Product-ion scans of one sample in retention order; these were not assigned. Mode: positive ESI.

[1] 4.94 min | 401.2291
109.0969	9
120.0309	9
133.0688	7
149.1367	10
167.1068	10
173.0742	9
175.1489	8
181.0989	8
182.1396	8
191.1832	11
201.1172	9
218.1152	8
247.1121	7
251.0511	8
268.0824	10
314.8479	11
361.1795	8
364.1245	8
366.1745	10
399.2120	51
399.2699	10
401.2302	100

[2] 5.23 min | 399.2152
154.0819	6
160.9358	5
171.1236	5
204.0661	6
205.1565	6
208.1148	5
219.1055	11
230.1158	5
243.1002	5
281.2992	7
283.1348	5
283.1650	5
313.1725	6
321.2476	5
339.1638	5
340.9762	5
343.0964	5
355.1938	7
357.2223	5
376.2054	5
383.2185	12
399.2130	100

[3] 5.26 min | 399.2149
189.0917	9
197.1347	8
201.1257	8
219.0999	11
229.1183	14
235.1461	8
246.1369	8
247.1268	7
269.1515	14
271.2054	8
273.1508	8
319.2140	9
321.2425	12
354.0959	9
368.2762	9
379.3120	7
379.7114	7
383.2226	12
384.2354	8
397.2003	9
397.3051	11
399.2146	100

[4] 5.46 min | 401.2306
166.0561	13
179.0798	9
199.1078	12
207.1255	9
218.1278	11
219.0993	15
220.1088	13
228.1456	12
229.1202	11
231.1359	9
259.1293	32
274.1418	11
284.1071	9
313.1781	13
314.1842	34
315.1817	10
327.1571	9
331.1855	15
347.1750	10
355.1864	38
384.2191	12
401.2274	100

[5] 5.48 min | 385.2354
107.9773	7
132.8623	7
140.1424	9
150.0911	7
211.0570	8
220.1394	7
236.1055	10
271.1873	9
275.0852	8
287.1784	7
309.2041	22
328.8948	8
333.6585	8
339.1909	13
339.9043	8
347.1729	8
347.6687	9
357.9341	7
374.1626	8
383.2201	67
383.3504	7
385.2338	100

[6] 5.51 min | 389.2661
152.1317	5
203.0612	5
211.0634	7
211.1207	7
213.0482	5
219.1426	5
235.1324	7
243.9469	5
271.1548	5
295.0501	5
296.2000	5
309.2035	25
310.2120	13
313.2717	7
336.8401	5
341.2195	6
345.1689	9
352.1477	6
384.6572	5
386.2407	5
387.2406	13
389.2671	100

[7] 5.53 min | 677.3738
127.0877	1
215.1155	1
266.1566	1
298.1793	1
315.1411	1
341.2079	1
383.2119	2
403.2341	1
421.1229	1
479.2196	1
508.2323	1
515.3154	8
516.3193	3
523.1746	1
541.7976	1
561.0811	1
632.3022	1
674.3746	3
674.8676	1
675.3600	2
675.4525	2
677.3717	100

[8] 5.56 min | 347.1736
117.0685	8
127.0382	7
137.1052	7
138.0305	8
156.0334	8
181.0988	8
193.1281	6
199.1095	10
203.1402	7
205.1308	6
219.0469	7
229.0693	7
235.1245	7
268.9333	8
293.0665	7
297.0631	7
311.0801	6
313.2851	7
327.1352	6
345.1793	14
345.2335	7
347.1715	100

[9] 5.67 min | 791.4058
119.0844	13
158.0681	13
235.1342	8
245.1048	9
259.1287	12
266.1375	9
274.1652	12
279.0344	8
343.1893	8
357.1980	8
367.2270	8
371.1924	7
399.2058	10
401.2302	20
408.7168	8
415.2391	13
417.2214	30
431.2629	9
629.3526	10
659.3603	16
660.3658	16
791.3985	100

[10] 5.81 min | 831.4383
173.0584	10
192.0731	9
267.0713	10
279.0539	10
313.1902	10
364.1814	12
374.2624	12
433.1958	15
436.2010	13
438.2691	10
440.2863	11
482.8645	11
488.0743	10
503.3354	11
575.2007	9
652.2477	14
669.3942	13
670.3712	11
827.5664	11
828.5789	16
829.5838	16
831.4327	100

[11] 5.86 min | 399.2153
167.0686	12
179.0679	11
187.0668	14
219.0993	18
227.1000	48
245.1482	11
260.1326	10
268.1966	8
269.1491	13
274.1472	14
287.1919	8
291.1824	8
313.1776	10
315.1565	12
353.1801	8
355.1873	13
378.2818	8
379.3083	9
381.3161	9
382.2076	10
383.2315	9
399.2142	100

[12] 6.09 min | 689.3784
106.0930	10
191.0663	35
195.0332	10
213.0479	10
229.1116	10
231.0999	16
231.1346	10
233.1117	11
271.1347	10
313.1843	10
313.2748	11
323.2019	11
355.1540	11
355.1801	14
356.2023	10
357.2047	100
358.2038	43
373.1682	15
399.2174	10
417.2236	12
482.1083	10
687.3888	12

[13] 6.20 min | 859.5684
285.2162	21
290.1470	6
399.2085	9
405.2642	7
417.2270	8
491.3170	7
492.3189	9
493.2852	6
525.2180	6
533.3251	12
534.3492	7
535.3156	6
573.3516	12
574.3510	8
587.3773	12
627.4073	10
668.8978	6
814.5168	8
855.5924	9
856.5464	7
857.5542	41
859.5634	100

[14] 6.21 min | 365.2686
105.0663	6
106.0766	6
123.0739	7
127.0674	6
155.1039	6
169.1025	5
179.1115	7
193.0950	6
205.1707	6
206.1268	6
208.0975	6
208.1463	5
217.1255	5
223.1526	6
228.1364	5
311.9830	6
324.6990	6
344.7462	6
347.2637	16
348.2585	15
363.2130	7
365.2675	100

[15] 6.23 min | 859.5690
109.0989	12
212.1599	13
271.2046	14
285.2180	41
301.2084	20
343.2343	13
366.2773	15
415.3945	13
509.3180	13
533.3177	55
534.3376	16
535.3301	13
561.3358	17
573.3505	34
573.3868	16
574.3356	15
588.3643	17
628.3942	14
790.4487	12
856.4360	13
857.5615	37
859.5638	100

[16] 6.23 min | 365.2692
121.0645	4
140.1447	5
149.9911	4
153.0855	5
185.0116	4
187.1129	5
207.0924	5
221.1445	4
231.0953	5
240.1194	4
256.1190	5
279.2169	4
346.2485	4
347.1157	4
347.2577	18
347.4198	4
348.2567	6
349.2718	5
351.1880	4
363.2058	6
363.2450	5
365.2678	100

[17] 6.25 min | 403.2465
167.0688	17
178.0944	14
179.0675	20
217.1184	11
219.0979	42
220.1053	21
223.0961	15
274.1516	54
275.1598	24
285.1435	12
289.1366	12
291.1516	15
292.1609	12
314.1429	16
315.1576	47
316.1583	14
357.2059	11
387.2471	77
388.2560	12
400.2234	13
401.2316	55
403.2440	100

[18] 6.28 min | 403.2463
167.0664	12
173.0924	16
179.0682	16
219.0984	33
220.1050	13
221.1124	12
228.1124	12
271.1676	18
274.1528	43
275.1530	13
293.1517	13
315.1541	68
316.1621	16
383.2139	11
384.2312	12
385.2336	26
385.2739	26
387.2508	52
395.7787	13
400.2206	22
401.2297	51
403.2437	100

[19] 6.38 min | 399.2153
119.0863	6
159.1161	9
173.1283	7
189.0871	6
219.0988	13
229.1195	6
259.1240	10
299.0645	6
299.1595	9
313.1366	7
314.1871	7
315.1559	6
321.2393	12
339.2663	9
353.1702	29
354.1821	8
355.1824	14
361.1681	6
383.2232	8
397.1934	11
397.3108	20
399.2134	100

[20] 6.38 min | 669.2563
217.1139	9
239.1427	11
258.7119	9
339.1948	15
365.2432	10
491.3358	12
497.2205	9
523.1960	22
525.2084	10
534.2214	19
539.2264	11
540.2377	11
551.2267	10
553.2028	12
554.2283	10
568.2265	24
569.2324	15
570.2426	11
595.2230	16
596.2822	10
667.4247	11
669.2571	100

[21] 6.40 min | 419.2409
167.0696	5
178.0950	5
179.0676	12
193.0855	4
194.0905	5
219.0979	100
220.1020	11
235.0893	4
247.1290	10
259.1270	8
261.1440	5
273.1455	18
274.1449	4
285.1467	4
299.1618	4
331.1526	6
343.2171	5
371.1838	4
383.2148	10
384.2216	5
417.2253	10
419.2398	15

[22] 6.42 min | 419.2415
121.0248	5
135.0743	9
177.0858	6
178.0948	7
179.0668	50
180.0701	7
193.0829	19
207.0998	8
219.0985	100
220.1013	14
233.1125	6
247.1282	14
273.1451	33
285.1443	6
287.1621	5
331.1512	20
343.2221	8
383.2209	11
384.2203	10
385.2332	11
417.2230	8
419.2397	31

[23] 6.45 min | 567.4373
81.0711	4
90.9725	4
111.0765	4
150.1008	5
242.0478	4
277.2184	4
282.2733	5
313.2798	4
314.2867	4
317.2044	4
324.2046	4
336.3102	4
363.1832	4
380.3181	8
409.9967	5
439.1678	4
439.3748	8
440.3897	7
483.2146	4
525.2389	4
565.3405	7
567.4371	100

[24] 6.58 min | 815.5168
116.0729	8
161.0596	8
177.1645	7
185.1307	7
199.0703	7
222.1222	8
239.1704	7
294.1683	7
313.1409	7
314.2725	6
345.6562	7
380.3109	8
399.2552	7
411.7960	7
414.2594	7
437.3743	7
625.3765	7
649.3436	7
739.3024	9
812.5948	10
813.4240	12
815.5076	100

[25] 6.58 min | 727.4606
123.0810	9
140.1447	11
162.9977	8
193.0951	9
218.1093	8
230.0707	11
249.1153	11
304.1547	8
308.2295	12
313.2769	11
322.1079	8
341.2778	9
369.2889	8
384.2235	11
391.1796	9
420.8480	8
446.8591	8
448.2318	9
451.2793	10
640.3925	9
714.2617	8
727.4584	100

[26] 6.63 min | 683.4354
159.0052	6
161.1229	6
177.1090	6
216.0948	8
257.0789	7
313.2680	6
345.1941	7
359.3076	9
360.3255	6
370.8437	7
376.2407	7
380.3052	12
385.2314	8
438.3136	6
461.2577	7
516.2872	7
597.3182	7
640.0708	6
647.8691	7
680.4564	8
681.4857	12
683.4326	100

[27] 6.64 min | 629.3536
92.0541	6
97.0252	6
109.1041	6
127.0385	6
201.1286	7
206.2501	6
299.1599	6
351.1883	6
356.1628	7
372.0674	6
373.1068	6
376.1970	6
403.2585	7
485.2297	6
497.3064	21
498.3112	8
507.1655	6
562.8226	6
569.2056	6
609.4136	6
626.2808	20
629.3527	100

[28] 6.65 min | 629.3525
151.0753	4
188.0752	4
193.1255	4
228.0614	4
228.9670	4
248.0672	4
263.1292	4
301.1458	5
313.2709	10
357.0983	5
363.2059	4
372.1860	4
373.1107	5
374.1122	4
443.2355	4
452.2269	4
483.3852	4
497.3134	11
577.8275	4
626.2558	10
627.2640	8
629.3508	100

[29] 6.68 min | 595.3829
111.0472	7
131.0880	8
131.1312	7
153.0733	8
163.0562	7
176.0800	8
186.0853	8
279.0540	7
333.2186	7
342.2788	7
343.2230	7
344.1556	7
380.3138	10
406.3297	7
439.2556	7
445.3040	7
497.2546	7
560.3132	7
573.2249	7
582.1130	8
593.4485	11
595.3797	100

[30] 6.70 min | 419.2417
167.0684	20
179.0667	55
218.1292	17
219.0971	29
221.1167	100
232.1059	13
233.1139	99
247.1278	26
259.1322	24
273.1089	21
273.1510	17
275.1596	34
287.1614	28
291.1219	51
331.1518	50
338.2439	15
359.2118	14
385.2333	33
386.2340	16
387.2499	14
417.2198	21
419.2423	53

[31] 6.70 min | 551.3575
99.0392	8
146.9669	7
179.1145	8
187.0886	9
205.0513	10
213.0394	7
233.0390	7
239.2353	7
267.1384	9
287.1447	12
288.1473	13
298.1727	7
299.1943	7
313.1765	7
329.1548	7
336.1171	8
346.1562	8
378.1812	9
444.2884	9
511.2751	9
526.9879	9
551.3582	100

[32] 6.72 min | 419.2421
135.0415	24
175.0691	10
179.0674	34
219.0963	15
221.1142	100
222.1188	9
233.1127	39
234.1152	11
247.1298	26
259.1313	15
263.1613	11
275.1623	28
276.1646	10
291.1196	26
292.1200	10
331.1524	11
332.1555	11
333.1661	15
338.2369	15
371.1819	10
385.2302	22
417.2103	9

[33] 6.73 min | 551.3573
125.0784	4
135.0805	5
145.0930	5
150.1347	6
189.0042	4
196.0461	4
200.0993	6
209.1237	4
226.1087	5
247.1337	6
257.1071	5
274.1414	4
287.1442	7
292.0826	4
293.1891	5
339.1738	5
371.1688	5
371.2187	5
422.2083	4
465.2192	5
466.2469	6
551.3539	100

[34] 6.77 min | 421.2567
135.0410	12
178.0961	16
179.0710	12
180.1116	9
219.1333	10
221.1151	100
222.1221	21
247.1284	21
275.1607	57
291.1205	12
315.1620	12
332.1469	10
333.1650	72
334.1766	14
335.1771	9
385.2370	22
387.2498	34
388.2497	11
401.2403	12
419.1838	36
419.2740	59
421.2519	23

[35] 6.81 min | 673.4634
145.0247	7
151.0354	28
166.0947	15
177.1214	17
197.1152	7
217.0775	9
221.1012	7
337.2350	100
338.2446	7
339.1911	9
343.2195	17
357.1935	7
359.2180	44
359.2592	9
360.2184	40
361.2359	38
362.2374	14
363.2410	9
396.1635	7
669.3895	7
670.2621	10
670.3803	10

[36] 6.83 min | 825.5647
159.1242	11
247.1341	12
266.1387	11
285.2157	21
311.2281	15
325.2474	11
366.2470	12
380.3100	10
397.2576	13
411.2755	12
492.3625	14
531.3657	16
544.3676	10
545.3570	12
572.3731	10
613.3873	13
653.4101	11
659.3534	18
705.5387	12
822.5879	15
823.5439	17
825.5649	100

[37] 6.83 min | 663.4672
121.0624	7
133.1033	8
148.9886	5
158.9951	7
165.0932	6
175.1095	6
228.0586	7
229.0786	7
239.1080	6
270.0937	6
273.1837	8
278.1638	6
297.2557	5
327.1717	6
371.2078	5
379.3819	5
385.2309	11
415.1838	6
481.8770	5
580.0931	7
661.4555	9
663.4644	100

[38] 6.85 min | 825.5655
226.1416	13
271.2018	13
285.2169	28
286.2175	9
301.2145	15
306.1684	12
341.2469	9
365.2780	11
405.3165	11
531.3708	14
532.3443	11
585.4388	12
589.3729	10
613.3905	24
627.4250	13
667.4857	21
668.4714	17
699.4552	10
702.4642	9
821.5844	11
823.5823	9
825.5585	100

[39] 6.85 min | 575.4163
103.0583	6
125.0940	5
149.0175	6
187.1454	5
198.0997	5
207.0967	6
253.1302	5
266.0720	6
321.2545	5
322.2398	5
325.2695	5
336.0763	5
342.1568	7
372.1589	5
407.2524	5
458.2269	5
494.5680	5
552.7530	6
554.4341	5
572.3192	5
573.3835	9
575.4101	100

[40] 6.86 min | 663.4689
152.0749	7
163.1170	7
170.9570	6
192.1447	7
221.1354	6
235.1031	6
236.1204	7
247.0868	9
255.0973	6
283.2051	7
286.3152	6
320.1282	6
338.2435	6
351.2325	6
362.2012	7
372.2050	6
462.2362	6
571.7479	6
575.4088	6
629.3692	6
661.4957	6
663.4641	100

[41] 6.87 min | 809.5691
95.0842	10
119.0862	9
133.1214	9
191.1417	9
221.1501	9
257.1815	11
286.2174	11
301.2120	10
380.3199	14
385.2271	10
417.2166	26
419.2393	9
475.3578	11
587.4072	9
601.4218	11
683.4490	9
684.4550	11
723.4840	9
763.5386	21
806.5900	17
807.5924	14
809.5627	100

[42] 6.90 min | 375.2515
121.0624	8
124.0879	9
145.0598	9
173.1136	10
173.1424	9
175.1438	9
185.1011	10
186.1397	8
211.1524	10
239.1183	9
243.0802	12
251.1364	10
263.1488	9
279.2404	8
284.1576	10
288.1642	9
291.0500	9
291.1586	10
331.1692	8
333.2369	9
353.1919	9
375.2503	100

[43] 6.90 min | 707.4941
109.1011	5
135.1247	5
152.0089	5
160.0761	6
167.0889	5
173.0298	6
173.0927	5
184.0627	5
239.0660	5
281.1527	5
326.1573	5
332.1696	6
343.2222	6
355.2919	6
364.2502	5
371.2323	5
374.2397	6
392.7127	6
421.2363	6
688.5349	5
689.4099	6
707.4918	100

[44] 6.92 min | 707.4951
107.0485	5
145.1028	6
170.0086	6
217.1169	6
263.2068	5
269.1230	5
313.2713	7
327.1931	6
345.0866	8
361.2287	5
371.2153	5
372.2284	5
377.2371	5
386.2471	5
401.2146	6
464.2844	5
521.2780	5
572.1959	5
704.3577	6
704.4224	5
705.5024	8
707.4902	100

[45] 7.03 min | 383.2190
100.0759	9
108.0931	9
129.0700	8
135.1109	10
137.0635	7
161.1381	7
173.1398	7
181.1286	8
249.9142	8
270.3254	9
277.0397	8
290.1339	10
297.2284	9
299.2115	8
310.2283	8
328.1914	8
341.0024	11
342.1317	9
344.2149	7
347.2680	8
363.2478	8
383.2185	100

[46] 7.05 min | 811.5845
116.0701	19
152.0800	12
158.0854	12
271.2042	16
285.2112	14
313.2713	20
325.2505	14
365.2928	16
400.2817	12
402.2905	14
477.3698	12
491.3439	12
497.2921	13
525.2573	12
642.4393	17
683.4699	15
723.4908	13
724.4828	12
765.5504	19
807.6127	15
809.5632	26
811.5795	100

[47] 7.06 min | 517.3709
133.0986	7
203.0213	8
243.9435	10
262.1649	8
279.2436	10
311.1542	8
311.2525	11
313.2829	10
330.0471	11
369.1437	8
375.6808	9
402.2077	11
405.1830	8
439.2263	8
469.2510	9
470.2733	9
472.1917	8
476.1921	9
501.3416	8
506.2378	7
515.3089	15
517.3727	100

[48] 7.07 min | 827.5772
133.1003	16
159.1256	12
266.1320	13
271.2016	16
325.2470	27
355.1116	12
365.2771	17
396.2624	14
410.2736	13
439.3962	13
493.3609	13
531.3325	12
533.3173	16
546.3842	14
641.4550	13
653.4110	24
654.4244	19
655.4208	13
699.4562	12
739.4806	12
825.5616	53
827.5742	100

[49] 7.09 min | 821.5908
167.1145	6
271.1976	6
371.1632	5
380.3108	7
439.3899	15
440.3940	6
455.3821	9
565.4703	6
567.4337	16
568.4395	5
663.4846	8
664.4965	5
717.5311	6
717.9259	5
739.4855	5
791.5681	8
817.5681	8
818.5190	5
818.5585	10
819.3965	5
819.5687	19
821.5892	100

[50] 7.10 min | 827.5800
109.0615	11
271.1931	17
272.2050	18
283.1818	11
285.2148	20
311.2559	12
326.2571	13
365.2378	12
365.2798	13
401.2726	13
459.3652	16
489.3534	12
493.2816	11
531.3400	11
531.4056	11
572.3775	11
613.4229	13
627.4490	11
653.4126	26
654.4133	17
825.5641	78
827.5710	100

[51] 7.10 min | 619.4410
119.0798	5
123.0810	5
255.1420	6
269.1327	6
270.0280	5
286.3175	6
311.2594	5
315.0951	7
317.0129	7
336.3250	6
372.2167	7
377.3684	6
379.0832	7
380.3149	21
381.3200	10
429.2021	6
439.3847	9
457.7331	7
467.3470	5
520.2241	7
556.2919	5
619.4362	100

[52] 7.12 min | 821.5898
153.0661	9
299.2356	8
325.2473	9
336.3261	10
380.3149	13
381.3134	16
399.3073	9
439.3898	45
440.3861	9
443.1438	8
455.3869	25
467.4379	8
533.3366	10
555.4357	13
567.4360	38
587.4005	11
605.4908	13
607.4683	14
625.4219	9
663.4905	9
819.5678	20
821.5899	100

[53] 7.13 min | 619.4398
226.9587	3
243.9352	3
257.2256	3
282.2821	3
282.6967	3
283.1252	3
311.2597	6
313.2803	5
357.2228	3
365.2042	4
380.3161	7
380.3557	3
398.3295	5
492.8883	3
518.2382	3
585.1906	3
585.3928	3
594.3452	4
614.3022	3
616.9344	3
617.3971	4
619.4405	100

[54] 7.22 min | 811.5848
116.0824	5
212.1293	7
267.1288	4
271.2049	5
285.2151	9
325.2117	5
370.2387	5
402.3047	8
439.3924	5
461.3741	9
477.3688	4
533.3926	4
627.4478	5
642.4489	6
723.4907	9
741.2369	4
765.5487	7
766.5353	5
798.4611	4
807.5659	6
809.5651	17
811.5817	100

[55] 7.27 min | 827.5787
159.1212	8
226.1442	9
237.1557	7
266.1357	7
271.2007	9
285.2159	11
301.2122	7
325.2474	18
402.3005	11
463.3092	6
533.4068	7
573.3573	14
613.3849	10
629.4534	9
669.4868	9
723.5177	8
763.5209	7
781.5472	7
823.5858	12
825.5659	15
825.6146	8
827.5793	100

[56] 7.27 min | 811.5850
271.1971	6
285.2132	13
301.2096	13
325.2499	6
341.2352	7
377.2304	7
383.2453	7
400.2793	8
402.2948	9
437.3308	7
477.3628	10
620.4417	8
627.4324	7
637.3145	6
643.4413	9
645.4566	7
686.5035	6
723.5040	8
724.4965	8
807.6006	6
809.5665	10
811.5816	100

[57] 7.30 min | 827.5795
116.0703	6
266.1310	9
271.2060	16
285.2171	11
302.2137	7
304.1901	7
326.2117	7
343.2190	9
377.2268	8
392.2464	7
402.3038	18
450.3168	9
491.3144	9
510.3266	7
573.3517	19
614.4030	8
629.4460	14
630.4578	7
654.4166	8
669.4650	12
825.5586	18
827.5781	100

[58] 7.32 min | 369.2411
111.0474	2
111.0831	2
131.0836	2
135.1156	2
137.0599	5
139.1101	2
142.0956	2
149.1345	2
164.0874	2
175.0729	2
175.1124	2
197.9827	2
199.1073	2
205.0807	2
219.0937	3
245.1118	2
259.1288	2
277.1777	14
323.2162	4
361.7251	2
363.1726	2
369.2392	100

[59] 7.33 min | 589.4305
165.0960	7
227.1251	7
237.1039	7
255.1298	7
311.2706	9
333.2119	7
341.1645	7
349.1737	8
359.0952	7
371.4384	7
377.2306	12
378.2309	13
396.1918	7
422.2178	8
447.2640	7
452.5284	11
459.7163	8
480.5853	10
488.2205	7
519.1227	8
587.3261	7
589.4268	100

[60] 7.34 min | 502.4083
92.9864	10
100.0758	9
105.0767	11
145.1029	21
213.0888	10
236.1488	89
289.9339	12
295.0841	15
314.2092	9
343.2148	11
369.2394	18
375.1719	9
398.1745	10
415.2528	11
437.1434	10
469.2382	10
484.3960	15
485.2822	12
485.4004	16
499.2792	10
500.3585	17
502.4052	100

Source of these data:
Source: Cyanobacteria
MS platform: maXis
Study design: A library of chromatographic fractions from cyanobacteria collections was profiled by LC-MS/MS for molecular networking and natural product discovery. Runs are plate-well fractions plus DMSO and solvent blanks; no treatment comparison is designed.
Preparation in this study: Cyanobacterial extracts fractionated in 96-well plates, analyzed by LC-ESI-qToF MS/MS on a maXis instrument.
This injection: method: LC-ESI-qToF MS/MS, maXis
Study: Cyanobacteria
